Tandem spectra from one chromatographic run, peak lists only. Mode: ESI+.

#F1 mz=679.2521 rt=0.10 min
365.1357:999 337.1050:596 366.1395:206 338.1082:112 367.1442:54 337.0492:19 243.0978:14

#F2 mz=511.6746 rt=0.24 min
365.1055:999 366.1086:138 347.0949:45 367.1108:30 331.0996:22 203.0519:18 305.0839:16 493.1528:15 185.0399:11

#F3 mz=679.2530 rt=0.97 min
365.1362:999 337.1050:567 366.1396:232 338.1075:74 204.0896:40 365.0787:39 367.1420:30 188.0687:18 339.1221:14

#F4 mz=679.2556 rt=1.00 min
365.1369:999 337.1046:486 366.1414:238 338.1092:131 204.0870:23 367.1403:19

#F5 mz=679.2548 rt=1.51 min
365.1376:999 337.1060:462 366.1411:258 338.1102:85 367.1439:30 339.1136:16 365.0545:11 391.0930:11

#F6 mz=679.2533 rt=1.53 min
365.1374:999 337.1056:510 366.1407:256 338.1093:120 367.1447:36 365.0656:26 139.0382:12 337.0192:11

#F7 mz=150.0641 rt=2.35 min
105.0356:999 95.0496:190 77.0396:137 105.0695:40 123.0825:29

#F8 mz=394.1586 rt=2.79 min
216.0904:999 300.1126:591 240.0907:442 230.1063:145 246.1017:141 217.0941:136 241.0941:119 301.1147:97 218.1077:75 268.0852:75 204.0884:67 272.1184:65 258.1028:50 343.1204:43 361.1252:42 167.0696:31 231.1082:31 140.0350:28

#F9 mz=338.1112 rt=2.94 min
85.0302:999 105.0720:829 133.0661:499 338.1124:494 235.0963:264 144.1030:222 91.0568:218 131.0826:172 109.0627:166 281.1099:154 151.0763:141 119.0494:123 79.0570:118 137.0594:117 323.1923:117

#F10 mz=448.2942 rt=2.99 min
448.2963:999 133.1020:128 446.2857:118 233.1545:115 251.1709:102 144.1004:98 125.0622:97 147.1178:91 179.1067:90 173.1373:88 137.0974:87 109.1037:84 271.1192:80 135.0820:78 103.0405:75 85.0301:73 131.0888:72 249.1553:70

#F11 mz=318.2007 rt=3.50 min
149.0617:999 150.0647:943 105.0348:579 167.0354:206 106.0396:204 121.1008:132 89.0613:127 163.1149:112 151.0671:112 73.0318:107 158.1048:107 159.1193:96 121.0663:81 298.2273:77 241.1002:70 155.0877:68 111.0803:67 135.1169:67

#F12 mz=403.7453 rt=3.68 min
133.0873:999 89.0614:782 177.1139:345 381.2034:338 240.1151:295 285.1869:286 163.0786:267 207.0568:267 251.0835:250 277.0995:246 233.0744:213 221.1436:199 218.1030:189 144.0795:187 321.1270:167 267.1794:158 135.0805:145 147.1196:145

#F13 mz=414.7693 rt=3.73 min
89.0613:999 133.0881:907 167.0727:425 177.1144:372 124.0835:209 102.0699:191 233.0829:148 73.0311:136 87.0470:133 181.0524:108 173.0608:101 149.0633:98 80.0566:88 131.0746:80 175.1105:67 147.1191:64 109.1043:64 155.1051:64

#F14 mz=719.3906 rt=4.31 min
204.0888:999 126.0569:374 144.1040:178 138.0559:163 205.0909:154 186.0766:63 168.0694:54 287.1464:49 418.1476:47 144.0747:44 283.2407:37 157.1040:36 538.2615:36 408.1625:34 126.0261:32

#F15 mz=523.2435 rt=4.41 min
425.2740:999 523.2426:400 426.2773:328 443.2848:278 444.2839:76 169.0518:57 313.2198:56 427.2813:51 127.0396:30 159.1191:30 271.2097:29 133.1023:29 331.2318:28 148.0062:25 145.1044:24 337.2534:24 253.1998:23 173.1343:22

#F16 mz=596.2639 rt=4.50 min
126.0237:999 462.2735:884 480.2829:733 337.2564:632 554.2548:347 224.0952:336 319.2461:243 159.1196:238 463.2790:202 572.2635:202 208.0657:194 450.2718:190 355.2677:184 583.2659:181 481.2889:159 288.1296:138 147.1172:138 338.2558:126

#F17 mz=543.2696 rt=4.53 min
255.2145:999 145.1029:282 256.2179:238 159.1190:225 133.1037:156 147.1184:152 253.1982:124 447.3189:95 135.1184:81 161.1347:78 157.1023:75 391.2662:71 199.1496:63 173.1348:57 309.2256:55 213.1659:55 158.1186:55 119.0878:50

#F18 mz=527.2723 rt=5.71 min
255.2126:999 256.2154:210 429.3036:129 99.0453:62 161.1351:61 353.1831:60 411.2990:54 159.1182:45 430.3060:42 527.2748:38 125.0967:36 412.3037:29 145.1025:29 155.1084:29 173.1310:29 147.1171:28 525.3323:26 149.1331:24

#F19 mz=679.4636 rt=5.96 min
679.4673:999 365.1391:972 337.1082:425 366.1441:225 367.2099:160 677.4450:107 338.1104:88 335.2236:70 365.2256:60 367.1448:48 677.3596:41 363.1249:38 501.3598:35 368.2134:27 337.1993:21 676.3875:20 333.2116:20 357.2809:19

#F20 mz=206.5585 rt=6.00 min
105.0353:999 197.0135:739 179.0028:372 95.0499:262 77.0403:228 160.9920:145 150.9842:77 117.0036:64 202.0162:57 168.9974:48 109.0644:46 180.0085:46 106.0383:45

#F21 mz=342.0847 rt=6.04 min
105.0344:999 149.0603:654 212.9861:198 239.0021:195 283.0280:179 163.0763:145 150.9851:137 195.0113:84 106.0375:82 95.0500:82 230.9967:77 150.0647:72 168.9964:65 265.0183:55 109.1019:50 177.0021:46 220.9906:43 194.9738:37

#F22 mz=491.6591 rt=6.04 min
334.0989:999 149.0607:616 105.0345:389 475.1101:292 335.1018:119 371.0827:117 215.0242:104 389.0931:89 285.0667:88 476.1132:73 150.0641:62 197.0140:61 267.0559:59 345.0669:35 179.0028:35 106.0374:28 372.0864:26 273.0797:25

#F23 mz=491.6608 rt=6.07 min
334.0992:999 149.0608:609 105.0345:377 475.1101:285 335.1018:135 371.0833:120 215.0242:106 389.0936:91 285.0665:89 476.1144:84 197.0132:60 267.0555:60 150.0642:59 179.0028:34 106.0376:34 345.0668:30 372.0868:28 273.0790:26

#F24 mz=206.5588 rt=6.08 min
105.0351:999 197.0129:617 179.0018:324 77.0406:161 95.0511:159 160.9919:132 150.9858:124 117.0031:68 198.0154:50 168.9965:50

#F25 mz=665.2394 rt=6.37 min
351.1216:999 337.1061:738 352.1248:213 338.1092:140 353.1293:34 339.1114:22 335.1269:12 663.3342:11 337.2398:11 335.2223:11

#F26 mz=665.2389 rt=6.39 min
351.1217:999 337.1064:716 352.1250:205 338.1099:136 339.1153:27 353.1211:26 663.4352:17 335.1253:15 335.2191:14 663.3520:12

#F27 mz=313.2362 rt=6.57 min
149.0601:999 105.0337:400 313.2361:171 150.0645:65 106.0376:23 125.0598:22 111.0454:12 266.2839:10

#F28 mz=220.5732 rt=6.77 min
105.0343:999 215.0225:866 197.0125:532 179.0022:255 150.9841:177 77.0404:136 160.9917:125 95.0499:110 212.9863:79 106.0367:77 168.9948:67 216.0267:55 198.0159:50 56.9684:38 180.0068:38

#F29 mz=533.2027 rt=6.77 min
163.0757:999 105.0338:950 362.1288:764 503.1394:747 399.1120:486 301.1102:295 521.1496:280 504.1423:239 164.0789:133 215.0224:127 400.1161:126 381.1022:124 363.1319:103 149.0599:89 197.0123:89 522.1523:86 106.0372:83 505.1451:53

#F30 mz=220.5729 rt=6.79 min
215.0231:999 105.0337:946 197.0129:599 179.0016:349 150.9845:179 160.9913:158 77.0394:123 95.0485:109 168.9943:108 117.0024:80 212.9855:65 216.0261:64 163.0749:44 202.0152:42 209.0259:34

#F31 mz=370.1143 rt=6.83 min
105.0340:999 163.0753:401 106.0377:101 95.0512:60 311.0571:45 253.0118:45 368.1410:44 150.9836:42 164.0781:42 367.1492:31 77.0402:28 105.0721:22

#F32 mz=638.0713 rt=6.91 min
337.2090:999 133.0874:391 355.2207:371 177.1152:256 247.2093:230 89.0616:222 338.2122:216 319.1996:161 166.0918:141 144.0786:136 451.2368:135 407.2103:108 121.0654:107 291.2360:102 373.2314:96 356.2242:90 188.1060:90 495.2653:83

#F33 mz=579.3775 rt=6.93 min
133.0896:999 89.0627:603 177.1177:469 247.2136:428 407.2166:385 451.2432:331 121.0688:309 495.2714:286 144.0811:252 291.2401:228 166.0950:197 165.0952:191 147.0851:184 124.0850:169 102.0714:167 221.1458:155 188.1090:132 85.1044:122

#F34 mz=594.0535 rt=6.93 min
133.0903:999 247.2130:579 89.0629:537 177.1174:468 121.0676:431 407.2186:416 144.0816:397 451.2425:322 495.2720:264 291.2395:249 166.0952:200 592.3676:193 102.0709:185 188.1080:177 147.0842:174 165.0966:169 124.0845:165 87.0469:139

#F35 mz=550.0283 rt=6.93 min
133.0896:999 89.0629:863 121.0686:667 247.2144:594 451.2446:560 177.1174:460 495.2690:338 407.2152:321 147.0840:309 291.2401:289 165.0969:277 144.0806:242 166.0949:211 102.0712:198 221.1453:190 124.0849:174 85.1044:173 149.0994:164

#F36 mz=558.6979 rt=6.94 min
133.0901:999 89.0628:608 121.0687:590 177.1172:434 247.2128:383 407.2163:331 451.2431:282 291.2395:257 495.2734:243 124.0850:211 147.0849:207 419.4013:201 144.0812:191 543.4975:179 165.0964:176 102.0712:168 307.2720:164 556.3683:163

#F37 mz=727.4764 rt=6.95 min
133.0905:999 247.2144:567 89.0632:494 177.1186:494 291.2414:450 724.4533:320 724.9573:304 121.0690:284 144.0818:235 407.2181:211 166.0961:210 451.2458:199 165.0961:177 124.0847:168 102.0716:167 725.4609:157 221.1457:131 495.2720:129

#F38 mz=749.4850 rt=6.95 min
749.4765:999 133.0906:160 247.2143:101 89.0630:81 177.1183:80 291.2418:73 746.9775:62 746.4667:57 144.0823:50 166.0962:45 451.2455:42 747.4856:39 121.0690:38 407.2174:35 495.2733:29 188.1108:28 124.0855:26 165.0968:23

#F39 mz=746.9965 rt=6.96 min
133.0904:999 247.2140:585 177.1183:541 291.2418:524 89.0631:485 144.0818:288 166.0954:238 121.0690:196 451.2461:181 407.2173:172 221.1456:159 165.0965:153 495.2746:150 147.0859:142 188.1100:137 124.0844:119 175.1026:114 248.2167:111

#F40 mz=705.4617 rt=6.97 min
133.0906:999 247.2146:643 177.1186:529 89.0630:508 291.2418:475 702.9427:444 702.4392:441 144.0822:313 121.0692:302 365.1487:290 166.0967:252 703.4453:231 165.0964:229 451.2467:229 407.2179:219 102.0712:174 124.0851:162 495.2740:161

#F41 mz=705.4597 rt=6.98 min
705.4528:999 133.0913:128 247.2160:83 702.4440:75 177.1193:70 89.0639:70 702.9471:62 291.2444:59 121.0700:38 451.2507:37 166.0976:34 144.0832:33 365.1500:30 703.4517:29 407.2202:29 165.0975:25 495.2771:24 102.0714:20

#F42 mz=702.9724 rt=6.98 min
133.0912:999 247.2157:733 89.0639:552 177.1191:520 291.2433:510 121.0692:284 144.0829:276 451.2466:266 166.0973:256 407.2210:199 495.2760:177 221.1474:173 165.0982:167 147.0859:146 102.0716:144 124.0862:140 155.1064:125 188.1114:123

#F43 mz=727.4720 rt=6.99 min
727.4669:999 133.0913:119 177.1189:81 247.2149:73 89.0636:69 724.4578:58 291.2440:53 724.9612:53 144.0828:50 166.0978:41 451.2492:37 121.0697:32 725.4647:30 407.2209:29 495.2763:25 165.0975:23 221.1466:21 188.1108:20

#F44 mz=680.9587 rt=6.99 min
133.0914:999 247.2155:663 365.1505:552 89.0638:498 177.1193:475 291.2436:458 121.0701:313 144.0826:270 407.2212:231 451.2485:221 166.0969:218 337.1183:212 147.0864:205 165.0965:197 495.2777:172 102.0724:160 124.0855:154 188.1104:143

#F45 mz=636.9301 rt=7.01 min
133.0913:999 247.2152:662 89.0641:566 177.1190:428 291.2433:402 121.0695:366 144.0832:239 451.2486:229 147.0857:212 407.2209:208 166.0978:201 495.2774:183 165.0972:170 633.4421:162 248.2178:160 221.1479:131 87.0482:115 124.0858:115

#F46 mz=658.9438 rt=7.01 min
133.0914:999 247.2149:634 177.1197:519 89.0636:517 291.2424:481 144.0827:304 121.0698:301 451.2480:242 166.0966:221 165.0986:175 495.2750:170 147.0864:169 407.2186:164 188.1103:156 221.1476:143 102.0715:132 365.1529:125 149.1024:125

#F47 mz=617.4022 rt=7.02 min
617.3954:999 614.3856:95 133.0913:84 614.8876:74 247.2154:63 89.0634:58 540.0279:51 121.0694:49 177.1188:40 615.3892:38 291.2428:38 451.2480:24 495.2749:23 144.0830:22 407.2180:21 478.0076:21 165.0978:20 558.0370:20

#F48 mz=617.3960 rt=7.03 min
617.3928:999 133.0905:98 319.2355:98 614.3847:96 540.0252:68 614.8856:62 247.2141:59 89.0630:58 177.1184:55 121.0694:40 291.2415:38 144.0822:30 615.3874:30 451.2453:29 558.0363:25 320.2396:25 407.2188:24 478.0043:22

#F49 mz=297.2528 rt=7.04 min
169.1281:999 95.0889:300 109.1048:300 155.1482:255 81.0733:220 135.1212:155 170.1322:104 107.0889:96 93.0732:89 127.1163:73 137.1373:72 67.0575:66 279.2423:65 149.1376:55 121.1054:54 119.0894:52 79.0576:51 147.1213:50

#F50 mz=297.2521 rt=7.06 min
169.1278:999 95.0890:387 81.0736:366 109.1050:251 155.1481:206 135.1216:173 107.0882:161 93.0736:132 67.0573:131 121.1039:97 183.1454:80 127.1176:72 153.1329:72 170.1313:70 79.0573:70 91.0570:68 149.1385:59 123.1215:58

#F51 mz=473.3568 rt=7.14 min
473.3582:999 471.3085:25 427.3318:22 89.0625:20 133.0901:14 428.3412:11 371.2220:9 381.3265:9 353.2108:8 177.1183:8 382.3300:7 231.0884:7 105.0370:6 251.0857:5 340.2901:5 255.0988:5

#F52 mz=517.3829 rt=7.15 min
517.3859:999 133.0901:59 515.3281:52 89.0632:49 177.1182:30 515.3777:17 85.1042:13 102.0709:12 449.1783:11 121.0678:11 124.0831:11 165.0957:10 245.1450:9 227.1368:8 71.0908:8 144.0797:8 333.1920:8 209.1242:8

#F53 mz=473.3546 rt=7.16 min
473.3588:999 89.0619:31 133.0896:31 471.3073:19 381.3243:16 427.3356:15 450.2957:15 277.1013:9 177.1203:9 371.2208:8 71.0884:7 166.0955:7 95.0891:7 333.1985:7 251.0854:6 289.1714:6 340.2790:6 165.0989:6

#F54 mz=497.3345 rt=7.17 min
497.3340:999 494.3257:135 494.8264:104 133.0898:94 241.2229:83 89.0630:82 495.3280:57 177.1156:42 85.1042:22 251.0879:21 433.2026:18 242.2312:16 71.0879:14 375.2061:14 121.0689:13 377.2238:13 147.0838:12 419.2423:12

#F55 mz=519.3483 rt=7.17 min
517.3860:999 519.3484:936 184.0790:134 516.3420:91 516.8403:85 133.0905:74 89.0629:64 177.1174:34 104.1108:33 166.0938:22 289.1723:19 125.0048:15 87.0463:14 144.0818:14 241.2213:12 517.2578:12 134.0912:12 102.0707:10

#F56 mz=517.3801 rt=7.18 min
517.3876:999 133.0897:155 89.0625:90 177.1189:69 515.3281:42 515.3787:36 85.1045:30 121.0674:29 251.0877:27 144.0825:26 289.1715:18 102.0706:18 221.1466:17 135.0876:16 461.2957:16 189.0478:15 219.1331:15 377.2336:14

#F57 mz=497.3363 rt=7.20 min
497.3346:999 494.3246:124 494.8262:118 133.0901:95 89.0626:81 495.3298:52 177.1164:47 241.2208:25 85.1039:19 333.2025:17 251.0903:16 71.0899:16 144.0809:16 433.2061:14 195.1257:14 124.0843:13 233.0755:13 134.0923:12

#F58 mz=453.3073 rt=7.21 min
453.3072:999 450.2990:436 450.8037:287 89.0623:159 133.0894:120 451.3006:80 241.2218:67 177.1170:63 85.1045:59 277.1042:50 207.0595:33 71.0891:33 251.0621:29 428.2817:24 227.1099:19 307.3255:19 102.0715:19 97.1036:17

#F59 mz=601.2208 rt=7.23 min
601.2210:999 381.1046:168 233.0846:129 479.1808:129 133.0890:49 283.2712:45 480.1858:42 382.1082:41 265.2602:34 177.1166:28 89.0630:19 234.0866:17 599.3766:17 247.2463:15 261.1175:10 105.0361:10 149.0640:10 421.1361:9

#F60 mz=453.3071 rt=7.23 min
453.3072:999 450.2990:448 450.8004:283 89.0628:159 133.0900:117 451.3005:109 177.1179:85 207.0588:42 251.0852:38 277.1028:37 85.1013:28 241.2216:27 80.0581:24 87.0476:24 451.8008:23 375.2108:22 124.0849:20 289.1770:19

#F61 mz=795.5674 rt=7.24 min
795.5671:999 793.5505:11 133.0896:9 177.1182:7 792.6215:5

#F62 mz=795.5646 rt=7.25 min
795.5657:999 793.5462:10 133.0890:10 89.0621:6 792.6151:6

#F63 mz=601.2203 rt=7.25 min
601.2209:999 381.1043:280 233.0838:202 479.1786:130 382.1087:49 133.0889:47 234.0871:39 480.1818:37 89.0630:35 177.1167:34 599.3732:17 283.2714:15 486.2747:11 598.4947:9 261.1172:8 85.1040:8 163.0776:8 149.0656:7

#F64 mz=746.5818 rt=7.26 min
133.0891:999 746.5818:649 177.1163:528 89.0627:396 729.5534:279 221.1445:172 113.1362:108 271.2716:102 315.2954:100 730.5566:100 265.1721:99 85.1044:95 127.1512:94 227.2411:84 117.0947:83 175.1011:77 99.1200:67 309.2003:65

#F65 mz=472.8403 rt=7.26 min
133.0894:999 89.0617:719 177.1169:302 85.1036:300 333.1959:259 154.0894:249 450.2889:227 289.1698:223 124.0819:221 166.0957:206 251.0877:178 142.0894:168 470.2945:168 144.0784:164 375.2108:163 207.0594:157 80.0557:145 221.1389:142

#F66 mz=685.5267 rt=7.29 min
133.0888:999 177.1159:538 89.0623:508 85.1047:123 683.4547:84 221.1417:73 131.0741:68 117.0930:66 127.1513:55 134.0937:55 315.2984:55 113.1360:52 99.1198:51 619.4529:50 683.9314:48 227.2422:47 83.0903:43 385.1944:39

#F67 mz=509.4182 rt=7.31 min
133.0892:999 89.0623:813 177.1161:403 507.3442:344 85.1041:251 71.0884:134 289.1695:118 221.1435:103 327.2102:102 333.1955:79 283.1831:77 111.1202:76 134.0926:70 239.1555:67 144.0827:59 107.0731:57 340.2246:56 178.1195:51

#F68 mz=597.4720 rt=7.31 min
133.0884:999 89.0626:696 177.1160:421 85.1044:168 71.0883:93 113.1364:85 595.3881:74 127.1515:70 99.1202:70 221.1463:64 315.2944:53 415.2630:51 107.0727:50 178.1201:50 384.2573:48 90.0654:47 233.0816:44 594.3967:41

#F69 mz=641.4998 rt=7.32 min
133.0889:999 89.0622:592 177.1169:365 85.1037:119 221.1425:92 113.1357:84 117.0938:65 134.0923:61 111.1197:60 639.4131:56 271.2708:55 127.1505:48 71.0876:47 459.2898:46 641.5058:44 87.0467:44 99.1212:42 178.1200:42

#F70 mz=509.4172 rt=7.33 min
133.0888:999 89.0622:859 177.1152:323 85.1039:221 507.3442:166 71.0888:139 184.0768:93 134.0921:90 377.2264:90 327.2061:82 289.1682:77 333.1963:75 97.1043:70 419.2329:68 195.1260:54 113.1358:52 221.1429:52 283.1805:50

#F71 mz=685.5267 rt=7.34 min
133.0891:999 89.0621:625 177.1165:543 85.1029:144 221.1427:126 87.0468:77 183.2164:70 134.0917:65 683.4304:63 685.5263:61 113.1356:55 111.1194:50 315.2966:50 384.2554:48 503.3163:48 117.0941:47 71.0884:47 271.2701:45

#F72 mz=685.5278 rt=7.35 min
133.0889:999 89.0628:639 177.1163:461 85.1032:141 127.1514:89 183.2155:84 221.1434:74 117.0951:71 134.0929:71 71.0883:71 450.2963:57 271.2706:56 113.1362:51 315.2976:51 682.4487:49 99.1202:49 175.1010:47 87.0464:47

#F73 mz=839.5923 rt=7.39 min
839.5922:999 133.0898:12 177.1174:10 89.0617:7 836.6418:7 835.6415:6

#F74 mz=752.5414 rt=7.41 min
751.5378:999 752.5414:388

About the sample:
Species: Homo sapiens
Mass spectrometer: maXis
Preparation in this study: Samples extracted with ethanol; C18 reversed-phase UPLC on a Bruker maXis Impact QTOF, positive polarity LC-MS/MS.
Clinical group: healthy late preterm infant
Material: feces
Method: C18 RP-UPLC maXis Impact positive mode
Repository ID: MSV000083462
